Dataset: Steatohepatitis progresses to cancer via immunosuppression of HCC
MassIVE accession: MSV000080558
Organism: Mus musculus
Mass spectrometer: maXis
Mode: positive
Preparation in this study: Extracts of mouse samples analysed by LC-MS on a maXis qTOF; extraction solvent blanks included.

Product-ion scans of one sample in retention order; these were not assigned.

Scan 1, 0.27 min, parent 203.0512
203.0512 100
167.0811 21
125.0691 19
185.0891 17
155.0811 8
186.0932 4
123.0531 2
149.0748 2
176.0404 2
96.0688 2
184.9006 2
138.0489 2
138.0757 2
146.0654 2
174.0289 2
90.9763 1
113.9857 1
115.0219 1
120.0675 1
126.0759 1
161.0272 1
142.0364 1
147.0241 1
95.0644 1
154.0785 1
179.0103 1
112.9356 1
128.0226 1

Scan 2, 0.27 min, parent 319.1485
319.1484 100
229.1166 18
169.9844 15
228.1070 9
96.9220 6
179.0777 5
185.9599 5
201.9357 5
283.1300 4
316.9780 4
317.1700 3
200.1159 3
211.1084 3
98.9205 3
134.0155 3
177.0605 2
149.0679 2
112.8941 2
253.9491 2
291.0229 2
180.0741 2
250.0649 2
154.0560 2
232.1104 2
251.9987 2
245.0123 2
260.0885 2
240.0244 2

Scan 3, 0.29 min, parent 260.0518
260.0525 100
147.1124 26
132.1020 15
148.0015 13
169.0969 13
123.0588 12
143.0832 11
129.1017 10
242.0994 9
133.0660 9
191.0463 9
232.0504 9
126.0401 8
222.0288 8
258.1436 8
174.1066 8
219.0411 8
181.0951 7
241.1152 7
171.0842 7
178.0769 7
141.0765 7
182.1146 7
233.1121 7
84.0448 7
177.0075 7
231.0678 7
130.1088 6

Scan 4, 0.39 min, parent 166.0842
120.0797 100
166.0830 80
123.0442 30
119.0500 15
84.9620 15
125.9833 11
149.0540 9
121.0842 9
131.0483 8
147.0449 8
160.0409 8
123.0070 8
95.0506 7
143.9949 5
141.0520 5
122.0727 5
113.9639 4
162.0086 4
142.0346 4
139.0822 4

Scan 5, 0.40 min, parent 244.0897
112.0501 100
244.0887 22
113.0343 16
116.9850 10
227.1005 10
174.9877 10
131.1193 9
81.0722 8
214.9840 7
99.0952 7
120.0661 7
161.0296 7
200.0583 7
175.0175 6
150.9666 6
136.0973 5
180.0984 5
138.0243 5
147.1102 5
167.0622 5
85.1002 5
127.0477 5
182.1132 5
204.9760 5
95.0460 5
218.0484 5
133.0494 4
170.9698 4

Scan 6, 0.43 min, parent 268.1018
137.0445 100
136.0607 91
268.0991 65
152.0540 60
229.0195 19
252.1373 17
177.0027 16
165.0988 12
203.0386 12
244.9691 12
163.0978 11
134.0386 11
110.0484 10
148.0388 9
189.1096 9
190.0979 9
205.0884 9
219.0767 9
235.9962 9
178.1273 8
136.0310 8
222.1097 8
244.0177 8
253.0258 8
155.0253 8
133.1043 7
153.0580 7
173.0251 7

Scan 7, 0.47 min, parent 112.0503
112.0508 100
98.0091 15

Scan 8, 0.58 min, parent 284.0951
152.0544 100
132.1034 29
154.0832 13
207.0769 13
149.1310 12
133.1040 12
276.1604 12
239.1523 11
111.0808 11
282.0817 10
101.0602 10
137.0451 10
195.1738 9
85.0704 9
125.0974 9
164.9814 9
229.9988 9
230.0540 9
282.1180 9
153.1233 8
168.0845 8
215.0718 8
215.1498 8
164.0754 8
223.1973 8
206.9929 7
236.9996 7
247.2365 7

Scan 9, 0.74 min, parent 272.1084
272.1054 100
207.0793 14
150.1074 11
183.0306 11
217.0692 11
210.0688 10
243.0043 10
137.0438 10
168.1030 9
170.0640 9
176.9914 9
260.1254 9
217.2013 9
230.0968 9
270.0606 9
244.0245 9
270.1412 9
160.0963 8
267.9086 8
173.0938 8
196.1086 8
155.0765 8
215.0007 8
250.8635 8
120.0781 7
216.9926 7
173.9879 7
197.0298 7

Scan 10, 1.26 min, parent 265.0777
152.0557 100
265.0778 33
120.0802 14
153.0391 12
179.0051 8
215.9894 8
135.0316 7
167.0889 7
218.1335 7
117.0539 7
193.0170 7
95.0828 7
136.0726 7
217.1183 6
84.0411 6
225.1308 6
171.0179 6
133.0528 6
172.0063 6
158.9950 5
257.0603 5
149.0289 5
188.0641 4

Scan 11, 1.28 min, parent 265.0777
152.0553 100
120.0812 23
166.0871 18
265.0747 12
201.1451 10
99.0460 7
100.0743 7
176.9824 6
107.0495 5
167.1077 5
174.0452 5
166.9556 5
243.1566 5
102.0545 5
158.9985 5
219.1317 5
223.9821 5
175.0332 4
179.1139 4
260.0399 4
81.0710 4
163.1478 4
167.0422 4
223.1505 4
224.9889 4

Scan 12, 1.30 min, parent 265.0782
152.0556 100
120.0792 19
166.0830 11
174.1111 7
117.0560 7
218.0875 7
233.1137 7
118.9409 6
202.0098 6
99.0447 6
128.0701 6
163.0874 6
208.7826 6
246.1254 6
86.0946 5
206.1540 5
97.0656 5
245.1143 5
153.0356 5
109.0226 5
165.0992 5
189.1208 5
144.0459 4
172.0919 4
247.2494 4
